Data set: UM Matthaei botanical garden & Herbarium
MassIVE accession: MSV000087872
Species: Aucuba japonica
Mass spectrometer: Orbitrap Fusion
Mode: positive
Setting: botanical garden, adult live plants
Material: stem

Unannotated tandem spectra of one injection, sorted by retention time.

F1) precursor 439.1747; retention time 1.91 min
# peak_mz	Intensity
179.0674	5
209.0781	134
210.0810	7
227.0883	63
235.0741	14
240.0164	5
252.0892	8
253.0849	228
391.1545	10
403.1535	20
421.1633	115
439.1742	999

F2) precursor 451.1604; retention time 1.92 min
# peak_mz	Intensity
104.1072	80
136.0616	187
184.0635	999
268.1035	176

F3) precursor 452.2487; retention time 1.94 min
# peak_mz	Intensity
86.0968	291
132.1018	999
135.0803	228
152.0558	93
153.0908	214
171.1031	60
184.0639	141
414.8523	54

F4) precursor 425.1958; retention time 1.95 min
# peak_mz	Intensity
211.0937	978
212.0977	26
237.0903	169
407.1840	706
425.1946	999

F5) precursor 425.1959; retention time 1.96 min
# peak_mz	Intensity
211.0937	821
237.0905	109
273.0651	38
407.1843	601
425.1953	999

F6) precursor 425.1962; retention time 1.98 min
# peak_mz	Intensity
78.9651	15
101.1345	19
116.8595	15
175.1336	17
211.0939	682
237.0898	104
273.0639	23
337.7290	16
407.1840	487
425.1945	999

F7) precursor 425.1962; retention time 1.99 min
# peak_mz	Intensity
175.8888	32
211.0936	805
212.0979	37
237.0902	106
273.0640	37
379.1277	69
407.1840	549
425.1949	999

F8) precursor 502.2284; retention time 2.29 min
# peak_mz	Intensity
57.9815	23
113.9906	20
123.0449	24
132.0168	21
135.0802	118
136.0753	223
146.9645	22
152.0566	48
153.0909	94
165.0543	348
182.0809	999
203.9878	21
324.7632	22

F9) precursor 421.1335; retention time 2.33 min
# peak_mz	Intensity
51.9727	13
82.8754	20
221.0287	27
233.0273	29
239.0385	29
251.0391	70
269.0493	82
337.7149	17
355.1011	53
373.1125	56
391.1224	143
401.1744	113
403.1221	84
421.1326	999

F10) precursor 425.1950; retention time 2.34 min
# peak_mz	Intensity
65.0822	37
75.9965	40
82.8716	47
188.8749	48
211.0936	554
237.0910	59
337.3957	54
337.6588	60
337.7273	53
407.1840	372
425.1952	999

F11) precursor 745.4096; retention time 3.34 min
# peak_mz	Intensity
81.0137	46
299.3416	56
398.0194	71
475.2511	195
745.4088	999

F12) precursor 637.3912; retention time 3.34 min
# peak_mz	Intensity
70.0658	155
113.0594	105
144.1020	41
157.1335	30
182.1170	85
227.1747	409
253.1656	26
254.1500	64
256.1537	43
272.9205	27
273.1812	66
360.7204	26
365.2185	45
367.2234	35
418.7800	32
507.3281	44
508.3138	65
637.3903	999

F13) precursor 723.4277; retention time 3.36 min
# peak_mz	Intensity
70.0658	170
198.1114	66
212.1396	72
243.1698	415
397.7790	59
410.2018	59
567.8619	70
578.3522	116
593.3611	78
723.4268	999

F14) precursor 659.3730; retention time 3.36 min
# peak_mz	Intensity
50.9261	58
52.0393	49
81.9449	79
389.8060	69
405.2103	133
504.6928	73
552.3765	72
659.3724	999

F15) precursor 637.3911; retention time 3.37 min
# peak_mz	Intensity
59.9436	51
70.0655	112
112.0753	111
113.0598	101
157.1335	235
209.9937	63
227.1756	216
272.9051	68
396.3626	63
428.2826	89
437.5240	70
553.2259	64
637.3909	999

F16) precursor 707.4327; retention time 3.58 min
# peak_mz	Intensity
70.0656	248
82.8693	38
113.0598	182
144.1018	77
182.1174	134
195.1133	56
212.1394	63
227.1747	547
273.1799	127
324.1918	103
367.2232	49
397.2273	41
435.2577	63
528.2811	39
577.3687	140
578.3493	193
595.3808	111
707.4326	999

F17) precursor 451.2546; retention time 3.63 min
# peak_mz	Intensity
82.8681	50
113.0598	847
192.1125	117
193.0963	135
210.1234	555
236.1018	110
304.1665	72
322.1751	999
330.0921	59
428.1969	63
428.3378	63

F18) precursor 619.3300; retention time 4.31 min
# peak_mz	Intensity
88.9854	36
122.1443	40
282.3049	45
327.0110	54
337.6785	46
343.1703	370
356.6694	55
385.2301	49
425.2500	486
427.2644	306
477.8519	44
619.3297	999

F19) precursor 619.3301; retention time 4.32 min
# peak_mz	Intensity
91.9843	69
229.2318	56
337.6859	58
343.1712	334
425.2505	639
427.2680	215
537.2675	70
619.3295	999

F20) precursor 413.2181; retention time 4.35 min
# peak_mz	Intensity
167.1176	23
195.1125	403
304.1648	290
413.2164	999

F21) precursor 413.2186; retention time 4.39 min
# peak_mz	Intensity
142.8565	33
167.1179	41
175.8508	33
177.1641	63
195.1125	833
201.0507	61
304.1650	398
413.2144	999

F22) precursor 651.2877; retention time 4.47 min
# peak_mz	Intensity
127.0389	23
133.0858	55
183.1491	56
228.1698	83
251.1022	38
256.1641	49
309.2523	22
316.1640	78
320.1595	67
362.1710	77
419.2271	120
443.2271	40
444.2139	32
461.2386	137
471.2224	144
489.2337	999
503.0009	22
651.2841	123

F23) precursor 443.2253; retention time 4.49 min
# peak_mz	Intensity
123.0796	49
167.0676	58
217.0678	782
249.1456	270
251.1610	103
298.2719	40
311.3380	48
425.2167	110
443.2283	999

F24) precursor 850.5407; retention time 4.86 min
# peak_mz	Intensity
72.0813	302
85.9804	30
126.1470	35
157.1342	43
183.1492	36
185.1288	194
211.1432	36
270.1807	999
270.2085	65
286.8347	39
381.2502	370
452.3185	42
480.3176	666
745.8479	59

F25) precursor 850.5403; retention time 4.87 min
# peak_mz	Intensity
65.0759	37
72.0813	307
185.1280	245
270.1515	63
270.1805	999
381.2494	427
390.8713	44
480.3166	784
761.4584	48

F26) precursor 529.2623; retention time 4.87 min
# peak_mz	Intensity
115.0652	16
167.0677	39
203.0521	256
249.1458	128
251.1606	127
275.7971	16
301.0874	37
303.1047	330
429.2101	99
464.9972	20
511.2497	81
529.2610	999

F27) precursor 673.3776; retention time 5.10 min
# peak_mz	Intensity
82.8691	21
271.1142	46
302.2661	20
341.0211	22
343.1722	318
407.2383	49
425.2505	548
427.2656	392
443.2616	55
546.3057	20
673.3757	999

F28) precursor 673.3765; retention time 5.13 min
# peak_mz	Intensity
271.1152	72
343.1721	294
407.2382	34
425.2501	488
427.2659	367
443.2611	46
603.2922	10
673.3757	999

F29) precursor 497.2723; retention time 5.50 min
# peak_mz	Intensity
57.0158	24
110.0315	27
137.8709	26
138.9300	28
167.0687	29
249.1451	113
251.1606	111
269.0983	79
271.1149	657
272.9682	42
337.6788	100
428.4508	51
497.2708	999

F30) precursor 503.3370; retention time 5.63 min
# peak_mz	Intensity
63.9822	49
81.0703	65
139.8702	56
161.1317	90
187.1482	100
189.1633	68
203.1448	75
235.1702	69
272.9689	61
310.0410	71
320.9616	85
337.6513	186
428.3773	79
446.1328	63
457.3346	128
467.3175	111
485.2822	121
503.3416	999

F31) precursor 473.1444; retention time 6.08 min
# peak_mz	Intensity
165.0911	42
176.0723	31
191.0703	92
221.1531	32
273.7411	32
293.0788	49
311.0891	38
321.0746	43
338.0769	78
343.1177	48
353.1010	908
357.0935	44
367.0811	119
371.1126	115
381.0954	72
397.0908	78
399.1068	999
399.1590	60

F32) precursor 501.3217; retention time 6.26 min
# peak_mz	Intensity
79.0968	61
113.0966	79
116.9517	68
125.9681	64
182.1374	72
189.1641	133
195.8926	75
196.0230	79
319.1898	97
337.6802	297
455.3126	105
483.3076	130
501.3290	999

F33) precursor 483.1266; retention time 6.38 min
# peak_mz	Intensity
63.0469	44
91.0405	52
129.0524	230
149.0242	156
207.0645	255
277.0673	819
295.1177	207
335.1096	759
337.6725	156
337.7134	98
337.7795	54
337.8590	65
377.2832	62
389.1484	59
393.2598	114
483.1255	999

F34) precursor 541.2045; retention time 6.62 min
# peak_mz	Intensity
82.8811	42
149.0235	54
162.9356	46
168.9903	43
207.0665	61
216.9485	42
242.8302	42
265.1083	110
272.8030	56
295.1172	44
386.2577	49
481.1830	181
502.9799	55
523.3047	115
541.2095	999

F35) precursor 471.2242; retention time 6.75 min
# peak_mz	Intensity
72.0813	66
136.0760	50
182.0804	54
208.1075	44
234.1591	288
262.1544	999
308.1356	133
326.1492	109
354.1443	93
355.1285	184
380.1951	122
382.2129	48
397.2228	689
399.2391	189
425.2177	138
426.2012	225
443.2280	614
471.2228	579

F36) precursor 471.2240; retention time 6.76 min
# peak_mz	Intensity
129.9049	42
141.9156	40
182.0812	81
234.1603	291
262.1545	999
308.1381	115
311.1385	42
326.1494	97
354.1414	78
355.1292	163
380.1961	98
382.2095	65
397.2230	559
399.2373	170
425.2160	179
426.2019	214
443.2282	584
471.2215	438

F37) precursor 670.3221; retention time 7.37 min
# peak_mz	Intensity
83.0009	42
150.0903	45
152.1068	129
293.1528	88
321.1490	47
335.1643	63
339.1581	49
444.2527	41
472.2487	49
500.2421	58
514.2601	79
532.2707	303
550.2795	122
560.2632	46
592.2893	561
610.3002	999
624.3168	130
638.2932	160

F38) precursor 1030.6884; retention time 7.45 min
# peak_mz	Intensity
242.0925	33
490.3020	32
504.3160	46
549.3375	36
563.3522	49
631.3776	94
645.3932	91
649.3876	50
662.4200	351
663.4047	58
676.4390	231
758.4762	203
772.4885	50
776.4863	78
857.2256	33
885.5765	999
903.5817	163
1030.6862	610

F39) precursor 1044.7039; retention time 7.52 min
# peak_mz	Intensity
504.3163	95
550.3212	47
563.3511	74
645.3945	97
658.4291	54
663.4022	84
676.4358	547
690.4539	31
772.4930	250
790.5045	68
801.5227	66
899.5929	999
917.6010	166
1044.7023	610

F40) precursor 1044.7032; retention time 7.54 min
# peak_mz	Intensity
504.3160	79
550.3226	28
563.3526	72
645.3920	99
658.4302	48
659.4170	27
663.4052	69
676.4348	476
676.5486	24
690.4525	35
772.4923	240
790.5032	87
801.5200	69
899.5916	999
917.6019	127
1044.7036	539

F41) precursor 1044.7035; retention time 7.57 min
# peak_mz	Intensity
72.9695	26
120.1352	26
315.2357	28
504.3132	83
514.3061	28
550.3184	55
616.6098	31
645.3947	115
663.4016	90
676.4365	543
690.4509	51
772.4917	184
790.5032	59
801.5184	68
899.5928	999
917.6024	135
1002.7006	35
1044.7050	524

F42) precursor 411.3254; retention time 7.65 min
# peak_mz	Intensity
57.0705	58
69.0705	261
81.0703	39
83.0860	112
95.0860	42
109.1016	39
123.1166	40
125.1326	39
171.0771	35
173.0959	280
175.1115	223
191.1064	999
213.1271	70
215.1429	100
231.1379	42
323.2363	58
393.3145	462
411.3241	534

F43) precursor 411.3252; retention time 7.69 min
# peak_mz	Intensity
57.0705	54
69.0705	262
81.0704	37
83.0860	93
95.0858	35
97.1015	34
109.1014	54
125.1326	35
173.0959	290
175.1115	213
191.1063	999
213.1272	65
215.1427	92
231.1380	37
267.1746	39
323.2369	51
393.3143	441
411.3232	510

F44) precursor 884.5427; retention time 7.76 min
# peak_mz	Intensity
473.1990	25
474.2055	33
517.2263	32
533.2176	167
534.2250	71
545.2174	270
546.2234	26
547.2335	165
548.2365	98
562.2546	54
574.2216	34
605.2385	322
606.2453	269
607.2538	142
608.2573	135
852.5163	56
856.5443	24
884.5416	999

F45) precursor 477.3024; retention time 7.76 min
# peak_mz	Intensity
177.0881	701
193.1202	22
207.0985	999
223.1311	40
253.1401	290
283.1508	369
283.1789	27
301.1595	21
329.1922	210

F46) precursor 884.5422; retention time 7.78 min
# peak_mz	Intensity
474.2049	33
517.2228	23
530.2310	26
533.2172	157
534.2244	72
545.2174	279
546.2183	25
547.2330	164
548.2370	96
562.2562	71
574.2216	37
605.2386	343
606.2453	253
607.2530	145
608.2578	149
852.5172	66
856.5486	28
884.5419	999

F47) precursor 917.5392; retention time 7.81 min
# peak_mz	Intensity
210.9155	46
517.2240	239
535.2338	162
551.2268	269
552.2344	423
561.2128	111
579.2205	347
593.2370	60
595.2563	230
611.2483	94
620.2208	79
621.2322	448
638.2299	80
639.2419	999
745.6880	70
882.2286	46
885.5416	84
899.5257	172

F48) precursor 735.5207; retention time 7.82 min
# peak_mz	Intensity
56.9403	23
59.0498	39
131.1066	81
177.0880	789
184.0729	159
193.1195	755
207.0990	185
209.1510	24
223.1298	999
239.1609	72
253.1405	251
269.1718	134
339.2119	41
360.0244	23
528.8560	25
547.6035	23
576.3928	25
713.1187	27

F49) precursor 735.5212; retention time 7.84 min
# peak_mz	Intensity
59.0498	70
131.1066	54
144.0062	22
177.0880	916
184.0727	153
193.1194	755
207.0983	216
209.1495	21
223.1298	999
239.1609	71
253.1404	267
267.1563	23
269.1723	148
297.1677	26
309.2009	25
415.9267	24
458.2072	23

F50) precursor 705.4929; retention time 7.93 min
# peak_mz	Intensity
99.0807	39
163.1115	48
165.1271	170
177.1274	53
181.1586	37
191.1430	52
251.1630	46
261.2207	190
271.2057	37
287.1994	74
289.2156	999
291.2315	49
307.2261	568
345.2421	49
363.2520	196
381.2636	101
651.4608	52
669.4716	157

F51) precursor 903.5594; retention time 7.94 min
# peak_mz	Intensity
503.2444	109
521.2559	120
537.2471	384
538.2571	350
547.2307	185
563.2294	54
564.2327	121
565.2425	447
581.2700	121
593.2371	98
606.2457	138
607.2543	550
623.2487	93
624.2533	310
625.2627	999
747.0204	58
885.5445	186
903.5626	319

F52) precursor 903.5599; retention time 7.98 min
# peak_mz	Intensity
503.2424	121
521.2530	51
537.2492	308
538.2560	346
547.2321	198
563.2264	47
564.2334	106
565.2420	444
575.2241	47
581.2742	126
593.2375	96
606.2442	135
607.2532	503
623.2463	86
624.2527	268
625.2624	999
885.5519	182
903.5563	353

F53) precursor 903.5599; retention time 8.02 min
# peak_mz	Intensity
503.2406	169
521.2543	127
537.2483	404
538.2566	411
547.2341	251
563.2231	57
564.2328	132
565.2416	492
581.2768	134
593.2402	83
597.2659	48
606.2437	125
607.2540	533
623.2469	85
624.2485	316
625.2634	999
885.5472	177
903.5560	354

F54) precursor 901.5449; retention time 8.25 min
# peak_mz	Intensity
545.2181	84
547.2358	24
562.2178	30
563.2273	555
573.2134	46
591.2205	67
605.2374	216
622.2400	253
623.2482	999
901.5406	135

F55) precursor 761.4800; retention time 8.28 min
# peak_mz	Intensity
184.0730	999
185.0765	141
347.2186	71
363.2144	29
403.2447	39
419.2399	22
461.2868	58
559.3576	21
572.4749	41
587.3538	65
715.4809	29
727.4739	995
743.4686	878
761.4695	29

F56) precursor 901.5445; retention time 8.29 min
# peak_mz	Intensity
545.2161	68
563.2274	444
591.2195	55
595.2494	25
605.2382	157
622.2401	190
623.2483	999
873.5537	34
901.5419	377

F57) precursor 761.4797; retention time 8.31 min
# peak_mz	Intensity
125.0000	23
184.0730	999
185.0766	140
347.2185	27
461.2851	30
572.4745	55
587.3561	31
727.4736	495
743.4686	428

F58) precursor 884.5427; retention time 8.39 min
# peak_mz	Intensity
473.1962	38
474.2039	44
517.2239	25
530.2300	30
533.2169	168
534.2239	83
545.2176	349
546.2225	24
547.2324	167
548.2365	90
562.2556	64
574.2230	37
605.2384	372
606.2449	297
607.2518	159
608.2570	131
852.5178	61
884.5415	999

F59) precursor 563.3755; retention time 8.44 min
# peak_mz	Intensity
59.0498	27
131.1064	45
177.0880	999
193.1195	123
207.0986	964
223.1297	478
253.1403	644
283.1506	184
299.1815	49
329.1922	171
369.2223	41

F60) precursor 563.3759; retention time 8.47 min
# peak_mz	Intensity
59.0499	28
131.1066	45
177.0879	999
193.1193	104
207.0984	939
223.1297	440
251.1255	21
253.1401	670
283.1505	183
299.1819	42
301.1610	24
329.1924	129
369.2230	39

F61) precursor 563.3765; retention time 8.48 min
# peak_mz	Intensity
59.0499	23
67.0493	20
131.1073	33
177.0880	998
193.1191	101
207.0984	999
223.1296	554
223.1497	32
251.1236	25
253.1404	670
283.1509	186
293.1720	23
315.7920	23
329.1909	131
369.2246	59

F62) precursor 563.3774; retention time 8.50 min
# peak_mz	Intensity
177.0881	999
193.1192	73
194.9796	39
207.0986	869
223.1298	444
253.1403	641
283.1496	197
329.1913	129
347.8053	36
353.0022	40

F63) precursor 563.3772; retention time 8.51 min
# peak_mz	Intensity
57.9599	49
66.9718	67
177.0880	999
183.9079	57
193.1202	124
207.0986	978
223.1297	587
253.1406	727
262.9523	68
265.0717	57
283.1519	217
301.8084	67
329.1933	113
